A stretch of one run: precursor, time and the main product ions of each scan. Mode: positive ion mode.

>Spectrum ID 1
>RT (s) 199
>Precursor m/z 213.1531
135.1222(100)
93.0760(29)
107.0914(21)
79.0608(17)
133.1064(10)
91.0603(10)
105.0500(8)
136.1254(7)
105.0749(6)
83.0559(5)
97.0723(5)
81.0763(5)
149.1372(4)
177.1324(3)
95.0553(3)
131.0899(2)
151.1164(2)
95.0925(2)
$$$$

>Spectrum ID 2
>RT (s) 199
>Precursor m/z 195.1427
135.1225(100)
93.0763(29)
79.0608(23)
107.0902(14)
133.1061(14)
91.0604(13)
105.0508(12)
135.0487(11)
147.0674(11)
107.0555(7)
105.0756(5)
83.0551(5)
129.0577(5)
136.1221(4)
81.0755(4)
174.9913(4)
95.0557(3)
67.0614(3)
$$$$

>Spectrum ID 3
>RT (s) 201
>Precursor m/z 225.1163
163.0627(100)
119.0914(71)
137.1007(42)
162.0601(41)
91.0601(26)
133.1066(25)
105.0760(21)
174.9897(18)
145.0524(17)
144.0491(15)
134.0659(14)
184.9741(12)
135.0680(11)
81.0771(10)
156.9785(10)
130.0697(10)
131.0915(9)
121.1063(8)
$$$$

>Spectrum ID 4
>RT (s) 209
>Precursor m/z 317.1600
245.1395(100)
317.1603(90)
246.1436(10)
86.1017(8)
157.1403(8)
120.0865(8)
188.0748(7)
110.0767(7)
149.0639(6)
177.0591(6)
144.0868(5)
287.0458(5)
145.0339(5)
159.0961(5)
170.0654(5)
84.0878(4)
243.0600(4)
156.1078(4)
$$$$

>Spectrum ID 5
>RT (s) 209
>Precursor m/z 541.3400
541.3403(100)
206.1225(32)
100.0811(31)
171.1537(31)
277.1953(15)
393.2874(9)
425.2481(7)
539.2734(5)
236.1167(5)
375.2750(5)
207.1249(4)
220.1358(4)
205.1375(4)
172.1576(4)
86.1029(4)
278.1984(4)
187.1470(4)
136.0802(3)
$$$$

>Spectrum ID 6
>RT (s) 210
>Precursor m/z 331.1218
149.0646(100)
123.0490(41)
152.0750(33)
161.0643(32)
259.1193(16)
170.0863(13)
150.0679(9)
295.1004(7)
121.0693(6)
177.0591(6)
165.0614(6)
280.0763(6)
137.0646(6)
107.0542(5)
142.0919(5)
175.0789(5)
103.0587(4)
283.1253(4)
$$$$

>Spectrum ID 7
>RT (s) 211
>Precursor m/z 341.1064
182.0536(100)
208.0331(77)
86.1026(42)
185.1681(28)
134.0521(19)
72.0882(16)
120.0865(16)
164.0765(13)
136.0816(11)
209.0351(11)
165.0264(10)
110.0783(10)
70.0725(9)
208.0633(9)
183.1545(9)
84.0854(8)
95.0916(8)
275.0850(8)
$$$$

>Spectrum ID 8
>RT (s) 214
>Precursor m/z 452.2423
146.0865(100)
100.0814(37)
259.1689(21)
156.0707(11)
86.1032(11)
241.1584(9)
213.1647(7)
147.0894(7)
120.0855(6)
239.1813(5)
260.1714(4)
169.1384(3)
279.1765(3)
206.1211(3)
128.0759(2)
126.0971(2)
110.0763(2)
287.1647(2)
$$$$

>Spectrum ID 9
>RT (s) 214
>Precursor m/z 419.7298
120.0862(100)
156.0823(35)
110.0764(24)
86.1030(21)
121.0890(12)
233.1689(12)
185.0977(11)
417.2864(10)
129.1065(10)
366.2174(9)
130.0918(8)
195.1187(7)
310.1453(7)
213.0909(7)
269.1659(6)
326.2078(6)
159.0971(6)
166.0918(6)
$$$$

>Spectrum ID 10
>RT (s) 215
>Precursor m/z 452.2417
146.0865(100)
100.0812(37)
259.1690(16)
86.1024(11)
347.1317(9)
365.1435(9)
156.0712(8)
147.0900(8)
213.1656(7)
241.1595(5)
120.0862(5)
329.1223(4)
240.0576(4)
427.0873(3)
166.0908(3)
136.0806(3)
260.1740(3)
279.1753(3)
$$$$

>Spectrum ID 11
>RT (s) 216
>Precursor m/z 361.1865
289.1659(100)
361.1864(76)
290.1705(12)
120.0855(7)
291.1719(3)
110.0769(2)
86.1026(2)
231.1273(2)
303.1811(2)
$$$$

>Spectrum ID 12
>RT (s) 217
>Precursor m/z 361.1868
289.1661(100)
361.1871(74)
290.1695(12)
86.1026(5)
120.0862(4)
303.1860(3)
137.0643(3)
110.0766(3)
231.1290(2)
291.1706(2)
$$$$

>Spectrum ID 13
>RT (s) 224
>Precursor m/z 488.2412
166.0548(100)
138.0604(22)
488.2407(21)
295.1690(14)
122.0655(12)
126.0601(11)
167.0584(10)
120.0866(9)
108.0505(8)
170.1226(6)
145.0650(4)
86.1018(4)
102.0611(3)
296.1689(3)
166.0916(3)
341.1737(3)
199.1488(3)
243.0937(3)
$$$$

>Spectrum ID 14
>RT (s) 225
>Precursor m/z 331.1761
259.1558(100)
331.1762(82)
260.1587(10)
269.1962(4)
287.2030(2)
241.1994(2)
201.1138(2)
$$$$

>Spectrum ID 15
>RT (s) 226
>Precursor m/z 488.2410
166.0545(100)
243.0922(49)
86.1031(29)
199.1838(29)
243.1401(29)
488.2400(24)
138.0601(20)
122.0654(18)
120.0862(16)
197.1330(15)
295.1688(14)
233.1314(12)
145.0674(12)
167.0595(11)
126.0609(11)
108.0495(11)
132.1075(10)
215.1426(9)
$$$$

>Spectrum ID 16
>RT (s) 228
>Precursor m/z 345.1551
345.1562(100)
273.1354(88)
287.1489(11)
86.1018(10)
84.0872(10)
146.1215(8)
299.1053(7)
274.1382(7)
133.1083(7)
107.0542(6)
243.0986(6)
120.0869(6)
159.0952(5)
230.1418(5)
72.0877(4)
157.1066(4)
309.0879(4)
327.0986(4)
$$$$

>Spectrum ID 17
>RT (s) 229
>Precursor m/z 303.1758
180.1070(100)
124.0816(19)
120.0864(17)
144.1458(16)
110.0780(13)
95.0907(10)
146.1026(10)
84.0871(9)
192.1053(9)
93.0776(9)
133.1043(9)
157.1054(9)
100.0832(9)
135.1230(8)
107.0554(8)
121.1062(8)
138.0984(8)
228.1084(7)
$$$$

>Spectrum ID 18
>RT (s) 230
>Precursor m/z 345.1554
345.1556(100)
273.1347(98)
287.1495(14)
274.1375(11)
159.0956(9)
110.0760(7)
86.1025(7)
130.0711(6)
159.1225(6)
84.0880(5)
120.0871(5)
309.0946(5)
136.0783(4)
124.0839(4)
133.1080(4)
299.1047(4)
327.0968(4)
281.0995(4)
$$$$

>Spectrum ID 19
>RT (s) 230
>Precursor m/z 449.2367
449.2383(100)
377.2172(94)
378.2210(20)
159.0970(10)
120.0853(9)
86.1027(8)
180.1058(7)
175.0915(4)
129.1061(4)
156.0833(4)
110.0755(3)
349.1750(3)
130.0692(3)
136.0795(3)
147.1188(3)
187.0881(3)
379.2234(3)
447.2389(3)
$$$$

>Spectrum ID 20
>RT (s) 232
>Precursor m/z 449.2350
377.2164(100)
449.2396(95)
378.2201(26)
120.0861(19)
180.1078(14)
86.1022(13)
159.0952(10)
110.0772(9)
447.2518(8)
70.0726(8)
187.0924(8)
136.0797(8)
130.0701(7)
130.0908(7)
206.1226(7)
147.1200(6)
133.1075(6)
116.0760(6)
$$$$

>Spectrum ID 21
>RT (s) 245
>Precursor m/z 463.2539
463.2543(100)
391.2336(87)
392.2369(19)
156.0811(10)
344.1788(7)
110.0763(6)
120.0862(6)
461.2985(4)
150.0636(4)
188.0735(4)
192.1055(4)
146.0865(3)
461.2625(2)
393.2372(2)
333.1903(2)
285.1619(2)
205.1024(2)
420.2914(2)
$$$$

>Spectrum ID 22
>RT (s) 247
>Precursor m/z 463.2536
463.2535(100)
391.2336(95)
392.2368(22)
344.1763(14)
156.0818(11)
192.1070(10)
110.0766(9)
120.0849(7)
188.0759(5)
150.0625(4)
205.1014(4)
86.1035(3)
233.1692(3)
133.0364(3)
393.2334(3)
146.1031(2)
285.1677(2)
333.1942(2)
$$$$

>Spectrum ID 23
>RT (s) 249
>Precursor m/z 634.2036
536.2368(100)
537.2399(34)
534.2229(12)
554.2477(9)
538.2368(8)
522.2484(4)
535.2250(3)
555.2496(3)
518.2284(3)
552.2339(2)
500.2182(2)
539.2405(2)
$$$$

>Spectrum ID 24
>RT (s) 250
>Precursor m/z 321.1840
150.0962(100)
136.0806(75)
168.1067(74)
148.0807(63)
108.0866(59)
178.0913(38)
166.0909(34)
126.0970(33)
196.1011(32)
194.0860(32)
83.0910(16)
134.0658(14)
134.1027(10)
176.0760(10)
151.0990(10)
275.1783(9)
261.1613(8)
169.1084(7)
$$$$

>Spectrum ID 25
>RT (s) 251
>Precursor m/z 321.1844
150.0967(100)
108.0863(94)
136.0809(92)
168.1059(68)
148.0810(48)
178.0915(45)
126.0962(34)
166.0908(31)
194.0865(31)
196.1025(29)
83.0922(17)
233.1684(13)
134.1012(13)
120.0865(10)
151.1004(10)
149.0863(10)
134.0647(10)
137.0847(9)
$$$$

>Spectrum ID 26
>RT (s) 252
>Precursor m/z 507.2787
507.2796(100)
435.2585(60)
382.2639(17)
436.2613(14)
221.1578(11)
203.1466(5)
505.3037(4)
119.0921(4)
126.0274(4)
383.2671(3)
437.2685(3)
387.2066(3)
107.0909(3)
505.2465(3)
251.1404(2)
385.1930(2)
500.2209(2)
131.0891(2)
$$$$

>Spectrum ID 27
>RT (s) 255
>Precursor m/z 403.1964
331.1756(100)
403.1965(100)
332.1792(19)
273.1709(11)
345.1902(10)
357.1668(3)
213.1644(2)
$$$$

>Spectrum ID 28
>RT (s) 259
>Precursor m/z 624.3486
373.1786(100)
466.2359(87)
467.2413(55)
465.2276(41)
464.2202(41)
591.3195(28)
468.2508(26)
374.1836(25)
589.3050(19)
496.2478(19)
622.0287(18)
497.2533(13)
590.3083(11)
343.1662(10)
592.3212(9)
348.2111(8)
344.1767(8)
421.2399(7)
$$$$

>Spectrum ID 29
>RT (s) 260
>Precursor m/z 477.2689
477.2691(100)
405.2482(79)
406.2523(20)
351.1884(11)
369.1966(7)
407.2529(3)
247.0886(3)
451.1704(3)
370.2032(3)
352.1895(3)
433.1590(3)
333.1772(3)
229.0783(2)
$$$$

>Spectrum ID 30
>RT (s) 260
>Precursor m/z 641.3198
472.2458(100)
345.1478(96)
346.1544(66)
347.1615(39)
473.2483(31)
641.3201(24)
471.2376(20)
542.2520(10)
470.2299(8)
348.1652(7)
639.3024(7)
412.2232(6)
329.1537(5)
287.1420(5)
516.2369(4)
522.2476(4)
482.2287(4)
514.2187(3)
$$$$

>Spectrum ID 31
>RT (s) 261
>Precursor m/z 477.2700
477.2697(100)
405.2491(81)
406.2531(19)
351.1889(6)
369.1975(4)
407.2549(3)
352.1899(2)
451.1698(2)
247.0900(2)
419.2608(2)
401.1411(2)
333.1801(2)
370.2029(2)
$$$$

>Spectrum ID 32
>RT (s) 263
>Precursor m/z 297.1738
285.1632(100)
211.1277(51)
124.0820(45)
136.0791(31)
270.1391(30)
126.0951(30)
271.1486(29)
212.1359(25)
225.1411(24)
125.0859(21)
110.0676(19)
164.0758(19)
180.1054(18)
283.1463(18)
226.1535(16)
286.1660(15)
213.1404(13)
269.1354(13)
$$$$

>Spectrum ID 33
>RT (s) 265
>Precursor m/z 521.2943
521.2957(100)
449.2742(55)
450.2780(12)
451.2836(3)
378.1592(3)
519.3331(2)
519.2842(2)
243.0946(2)
156.0814(2)
518.2964(1)
351.1892(1)
130.0903(1)
137.0626(1)
147.1185(1)
391.2309(1)
136.0822(1)
519.4032(1)
$$$$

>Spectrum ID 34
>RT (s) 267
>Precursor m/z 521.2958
521.2958(100)
449.2749(55)
450.2761(14)
519.3258(6)
255.1732(4)
130.0919(3)
147.1205(2)
355.2646(2)
519.3815(2)
451.2874(2)
159.1256(2)
449.1962(2)
263.1414(2)
86.1029(2)
391.2356(2)
519.1915(2)
133.1070(1)
120.0875(1)
$$$$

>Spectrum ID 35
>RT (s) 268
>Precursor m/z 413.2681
413.2667(100)
411.2391(43)
345.1912(21)
393.2276(17)
377.2834(9)
107.0935(9)
133.1066(8)
411.2010(7)
273.1761(7)
249.1120(7)
161.1022(7)
147.1209(6)
395.2378(6)
137.0665(6)
342.2462(6)
86.1033(5)
261.1057(5)
183.1232(5)
$$$$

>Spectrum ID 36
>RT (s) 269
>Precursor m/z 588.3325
343.1689(100)
344.1752(36)
466.2371(8)
468.2504(7)
467.2426(6)
199.1861(6)
86.1027(4)
120.0867(3)
469.2598(3)
199.1134(2)
$$$$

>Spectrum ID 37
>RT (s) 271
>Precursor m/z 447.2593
375.2381(100)
447.2597(91)
376.2423(21)
124.0809(8)
140.1119(8)
253.1953(5)
445.2595(3)
134.0325(3)
110.0768(3)
377.2435(3)
287.1662(2)
351.1859(2)
156.0813(2)
$$$$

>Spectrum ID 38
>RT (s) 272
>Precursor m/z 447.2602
375.2383(100)
447.2597(88)
376.2415(20)
124.0812(6)
140.1123(5)
253.1969(3)
377.2444(3)
445.2613(2)
$$$$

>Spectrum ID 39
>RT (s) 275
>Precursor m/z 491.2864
491.2855(100)
419.2650(74)
420.2678(19)
489.3207(5)
369.1992(5)
351.1874(5)
149.1031(2)
247.0898(2)
421.2704(2)
233.1682(2)
330.2127(2)
189.1302(2)
387.2095(2)
120.0854(2)
370.2001(2)
367.1820(2)
349.1752(2)
333.1763(2)
$$$$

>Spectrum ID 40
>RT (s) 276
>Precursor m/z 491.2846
491.2843(100)
419.2639(77)
420.2678(18)
351.1873(5)
369.1984(4)
489.3179(4)
421.2708(2)
149.1001(2)
$$$$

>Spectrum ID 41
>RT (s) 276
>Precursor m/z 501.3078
245.1690(100)
217.1746(67)
273.1643(51)
98.1017(30)
499.3120(24)
134.1026(22)
246.1710(19)
116.0755(18)
126.0275(17)
229.1596(17)
498.3187(16)
337.2532(15)
274.1664(15)
462.2697(14)
371.2625(13)
145.1060(12)
159.1222(12)
208.0668(12)
$$$$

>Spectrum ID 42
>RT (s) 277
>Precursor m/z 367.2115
367.2132(100)
365.1959(22)
210.1546(19)
166.1244(14)
365.2303(12)
159.1214(11)
263.0863(9)
93.0749(9)
120.0915(8)
121.1078(8)
133.1055(8)
182.1597(8)
183.1201(8)
335.2393(7)
353.2559(7)
84.0878(7)
211.1514(7)
81.0750(6)
$$$$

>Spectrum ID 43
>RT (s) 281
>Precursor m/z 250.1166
182.0542(100)
134.0510(39)
165.0278(14)
194.0525(8)
167.0294(5)
184.0497(5)
152.0616(5)
183.0582(4)
69.0776(3)
150.0044(2)
250.1199(2)
$$$$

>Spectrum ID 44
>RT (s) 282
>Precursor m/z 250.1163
182.0544(100)
134.0518(36)
165.0284(15)
183.0560(7)
167.0296(6)
152.0612(5)
194.0540(5)
184.0500(4)
150.0036(4)
140.0323(3)
109.0562(3)
107.0420(2)
$$$$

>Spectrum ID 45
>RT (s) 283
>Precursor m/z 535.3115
535.3113(100)
142.9437(94)
463.2903(45)
417.2403(30)
533.2186(18)
435.2509(18)
355.2662(10)
413.2712(10)
464.2924(10)
533.3245(8)
418.2436(7)
414.2732(4)
160.9532(4)
436.2608(4)
144.9398(4)
532.3360(3)
121.1071(3)
465.2570(3)
$$$$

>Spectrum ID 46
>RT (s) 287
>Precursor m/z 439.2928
123.0493(100)
277.1833(92)
131.0754(85)
85.0347(54)
439.2909(28)
278.1879(25)
103.0810(22)
249.1885(21)
379.2166(19)
163.0807(16)
144.1080(14)
137.0632(9)
132.0799(6)
149.0643(6)
124.0528(6)
250.1925(6)
59.0569(5)
343.1927(4)
$$$$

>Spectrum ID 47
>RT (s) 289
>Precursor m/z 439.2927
131.0757(100)
123.0494(54)
277.1837(49)
103.0811(34)
85.0344(27)
137.0650(24)
439.2906(23)
249.1908(15)
379.2141(14)
144.1066(13)
163.0823(12)
278.1854(8)
132.0776(8)
117.0963(6)
419.2471(5)
437.2523(5)
149.0641(5)
351.0883(5)
$$$$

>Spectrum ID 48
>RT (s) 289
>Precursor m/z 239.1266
174.0960(100)
154.0797(84)
203.1163(45)
134.0652(39)
191.0628(34)
115.0124(31)
209.0742(29)
133.0228(27)
125.0599(21)
145.0746(18)
173.0536(18)
131.0070(16)
151.0333(15)
105.0446(14)
114.0491(13)
112.9968(13)
147.0376(7)
231.0948(7)
$$$$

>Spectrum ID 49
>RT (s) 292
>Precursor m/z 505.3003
505.3003(100)
433.2791(66)
434.2831(16)
355.2661(9)
503.3002(3)
373.2781(3)
503.3315(3)
435.2851(2)
375.2381(2)
411.2521(2)
356.2689(1)
$$$$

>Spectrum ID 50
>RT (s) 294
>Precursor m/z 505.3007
505.3014(100)
433.2805(76)
434.2832(17)
355.2681(7)
503.3071(3)
435.2858(3)
356.2703(2)
373.2770(2)
$$$$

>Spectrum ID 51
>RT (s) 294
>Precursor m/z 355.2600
355.2607(100)
353.2350(43)
107.0910(31)
213.1695(29)
145.1058(23)
119.0919(21)
105.0752(20)
135.1233(20)
199.1560(18)
157.1076(18)
121.1064(17)
159.1213(16)
133.1076(16)
147.1221(15)
131.0906(13)
173.1351(13)
185.1379(11)
81.0765(11)
$$$$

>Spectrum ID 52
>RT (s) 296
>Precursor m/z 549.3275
549.3279(100)
477.3064(36)
547.3605(11)
478.3091(10)
455.3165(3)
381.3167(2)
399.3290(2)
355.2662(2)
479.3145(2)
430.3050(1)
491.3230(1)
546.3502(1)
546.3145(1)
529.3541(1)
419.2667(1)
120.0860(1)
431.3148(1)
477.2236(1)
$$$$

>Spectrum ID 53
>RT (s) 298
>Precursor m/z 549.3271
549.3268(100)
477.3059(30)
547.3596(27)
478.3078(8)
463.2147(5)
427.1942(4)
546.3152(3)
445.2092(3)
355.2681(3)
491.3234(2)
409.1884(2)
381.3170(2)
428.1999(2)
356.2670(2)
430.3116(2)
464.2220(2)
147.1213(1)
465.2205(1)
$$$$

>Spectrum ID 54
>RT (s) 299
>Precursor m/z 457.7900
389.2549(100)
149.1018(15)
390.2588(8)
355.2679(7)
159.1220(5)
131.0764(5)
431.2673(5)
387.2389(4)
447.2451(4)
147.1219(3)
445.2048(3)
189.1328(3)
107.0924(3)
455.2625(3)
449.2797(3)
409.1908(2)
427.1989(2)
429.2323(2)
$$$$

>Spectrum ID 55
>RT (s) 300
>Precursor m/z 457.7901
389.2542(100)
149.1012(17)
390.2561(8)
159.1222(7)
431.2692(7)
447.2435(7)
355.2631(5)
145.1067(4)
161.1386(4)
445.2093(4)
133.1064(4)
147.1231(4)
105.0776(4)
456.2558(4)
455.2609(3)
173.1371(3)
137.1032(3)
395.2440(3)
$$$$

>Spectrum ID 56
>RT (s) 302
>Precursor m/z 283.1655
224.1298(100)
215.1245(79)
206.1191(53)
233.1337(23)
200.1190(20)
159.1222(19)
187.1118(15)
196.1153(13)
105.0764(12)
147.1234(12)
197.1130(12)
133.1059(12)
251.1016(11)
107.0913(11)
271.1243(11)
191.1092(10)
131.0911(10)
145.1049(10)
$$$$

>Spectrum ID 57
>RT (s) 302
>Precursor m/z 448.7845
447.2440(100)
429.2339(51)
355.2659(42)
159.1226(16)
411.2211(16)
147.1217(15)
161.1379(14)
430.2346(14)
119.0907(11)
414.3401(10)
145.1057(10)
356.2718(9)
135.1223(9)
412.2294(9)
133.1069(8)
337.2590(8)
195.1418(8)
446.4093(8)
$$$$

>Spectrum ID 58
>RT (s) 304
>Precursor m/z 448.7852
447.2459(100)
429.2359(51)
355.2671(44)
159.1217(26)
133.1066(20)
446.2335(15)
411.2209(15)
430.2379(15)
161.1368(14)
271.2083(13)
109.1061(13)
135.1224(13)
145.1065(13)
356.2698(13)
147.1219(12)
213.1683(11)
429.3010(11)
119.0922(10)
$$$$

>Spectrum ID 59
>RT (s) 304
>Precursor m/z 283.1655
224.1295(100)
215.1242(78)
206.1183(63)
233.1358(31)
159.1223(29)
197.1146(21)
187.1110(21)
145.1062(19)
105.0747(18)
121.1074(16)
271.1248(14)
200.1178(14)
157.1064(13)
81.0768(13)
269.1103(13)
147.1229(12)
133.1077(12)
191.1139(12)
$$$$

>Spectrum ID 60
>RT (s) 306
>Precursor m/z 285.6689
224.1292(100)
215.1245(76)
206.1191(63)
233.1345(31)
200.1185(26)
159.1220(23)
197.1138(23)
187.1093(19)
269.1101(14)
133.1067(13)
161.1368(12)
105.0752(11)
196.1025(11)
271.1262(11)
95.0910(11)
191.1110(11)
178.1037(10)
107.0919(10)
$$$$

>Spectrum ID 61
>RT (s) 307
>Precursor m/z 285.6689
224.1292(100)
215.1243(69)
206.1185(45)
233.1345(31)
159.1218(16)
196.0983(14)
161.1368(13)
197.1117(13)
105.0753(13)
95.0907(12)
187.1098(11)
200.1183(11)
145.1065(10)
269.1109(10)
223.1197(10)
107.0915(10)
133.1059(10)
147.1213(10)
$$$$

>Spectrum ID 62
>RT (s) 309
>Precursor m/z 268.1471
174.0955(100)
154.0803(94)
203.1162(63)
133.0227(33)
191.0638(30)
112.9966(19)
232.1368(19)
209.0742(17)
145.0764(16)
105.0465(15)
115.0101(15)
125.0621(14)
134.0655(14)
149.1032(12)
249.1031(12)
173.0545(12)
151.0320(12)
224.1339(11)
$$$$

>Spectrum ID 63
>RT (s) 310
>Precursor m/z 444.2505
138.0963(100)
251.1786(46)
140.1120(27)
124.0809(21)
444.2505(19)
122.0649(17)
207.1531(17)
252.1817(11)
253.1960(9)
279.1714(9)
235.1480(8)
139.0998(8)
355.2681(6)
429.2346(6)
159.1198(5)
120.0861(4)
233.1688(4)
94.0689(3)
$$$$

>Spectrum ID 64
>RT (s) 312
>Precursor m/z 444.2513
138.0961(100)
251.1801(45)
140.1121(26)
122.0646(24)
444.2520(24)
124.0802(19)
207.1531(14)
139.1006(12)
253.1972(11)
235.1494(9)
429.2345(8)
279.1737(8)
149.1011(8)
336.1956(8)
233.1658(8)
159.1207(8)
252.1817(7)
147.1218(7)
$$$$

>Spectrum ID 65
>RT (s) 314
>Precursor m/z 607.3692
607.3694(100)
535.3484(22)
536.3480(7)
485.2579(4)
480.2505(2)
166.0916(2)
289.1596(2)
301.1594(2)
471.2825(2)
569.2478(2)
277.2137(1)
467.2459(1)
537.3589(1)
148.0801(1)
489.2959(1)
605.3427(1)
180.1031(1)
453.2701(1)
$$$$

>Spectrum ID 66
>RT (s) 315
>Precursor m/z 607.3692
607.3694(100)
535.3488(16)
487.2782(6)
536.3483(4)
485.2584(3)
567.2393(2)
488.2771(2)
569.2520(2)
289.1593(2)
301.1605(2)
565.2141(2)
605.3991(2)
489.2904(2)
166.0913(2)
480.2474(2)
583.2270(1)
467.2462(1)
277.2167(1)
$$$$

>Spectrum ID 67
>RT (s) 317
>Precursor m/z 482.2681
335.1932(100)
176.1118(63)
289.1950(61)
353.2036(54)
317.1840(31)
188.1482(25)
158.1017(21)
336.1965(14)
290.1973(13)
245.1693(13)
86.1028(11)
169.1380(9)
354.2068(9)
279.1744(8)
177.1143(7)
160.0814(7)
126.1332(5)
132.0863(5)
$$$$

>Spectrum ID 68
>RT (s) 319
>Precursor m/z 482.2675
335.1932(100)
353.2027(57)
176.1114(42)
289.1964(32)
317.1831(24)
188.1479(17)
336.1951(16)
158.1011(15)
354.2072(12)
245.1684(9)
169.1378(8)
290.1967(8)
86.1023(7)
241.1596(7)
279.1754(6)
177.1145(6)
318.1856(5)
160.0815(5)
$$$$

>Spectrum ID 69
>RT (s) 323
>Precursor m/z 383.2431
383.2433(100)
350.3094(37)
346.2786(22)
367.3345(19)
363.3028(17)
151.0800(14)
163.0805(13)
275.2036(9)
72.0874(8)
292.2315(8)
351.3137(6)
348.2926(5)
109.1073(4)
149.1010(4)
347.2808(4)
107.0909(4)
135.0855(4)
257.1929(4)
$$$$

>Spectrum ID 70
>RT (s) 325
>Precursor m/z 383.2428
383.2431(100)
350.3084(47)
346.2775(37)
363.3039(32)
367.3344(22)
163.0802(21)
151.0801(20)
292.2325(13)
275.2049(13)
364.3034(10)
72.0866(9)
348.2924(9)
351.3115(9)
121.1064(9)
119.0906(9)
131.0912(8)
187.1181(7)
157.1070(7)
$$$$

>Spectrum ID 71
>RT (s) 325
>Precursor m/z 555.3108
555.3115(100)
333.2077(20)
85.0342(19)
455.3139(18)
130.0916(15)
131.0760(14)
144.1070(12)
183.0700(8)
189.1673(8)
277.0931(7)
274.1168(7)
413.2365(7)
203.1844(6)
493.1923(6)
122.0334(6)
454.3040(6)
133.1050(6)
456.3170(6)
$$$$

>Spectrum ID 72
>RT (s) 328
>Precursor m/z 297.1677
123.0491(100)
203.1160(52)
174.0962(44)
154.0803(25)
232.1364(17)
121.1065(12)
191.0624(11)
153.0739(11)
134.0650(10)
125.0582(10)
209.0719(10)
249.1038(9)
163.0808(9)
137.0660(8)
173.0509(8)
160.0628(7)
124.0554(7)
115.0118(6)
$$$$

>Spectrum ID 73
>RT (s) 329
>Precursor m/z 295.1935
123.0491(100)
174.0952(52)
203.1158(40)
154.0794(25)
232.1350(17)
191.0631(11)
153.0732(10)
145.0737(10)
249.1055(9)
133.0228(9)
81.0755(9)
209.0714(9)
261.1598(8)
124.0522(8)
163.0812(8)
137.0652(7)
160.0629(7)
115.0122(7)
$$$$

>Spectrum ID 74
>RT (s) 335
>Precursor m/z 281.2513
95.0914(100)
81.0763(78)
109.1076(75)
121.1063(71)
133.1063(59)
107.0913(57)
83.0915(54)
119.0900(52)
147.1215(50)
93.0752(47)
97.1065(47)
105.0751(35)
135.1226(32)
149.1374(31)
79.0605(25)
69.0770(25)
91.0617(24)
161.1373(24)
$$$$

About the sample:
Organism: Mus musculus
Acquired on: impact
Preparation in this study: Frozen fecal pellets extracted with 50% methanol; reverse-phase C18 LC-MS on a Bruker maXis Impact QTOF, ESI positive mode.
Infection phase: post
Latitude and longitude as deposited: 32.84 N, 117.26 W
Treatment: Trypanosoma cruzi infection (CL+Luc)
Time: day 17 post-infection
Material: feces
Extract: 50% methanol
Health: Chagas disease (infected)
Method: LC-MS C18 positive ESI, maXis Impact
Repository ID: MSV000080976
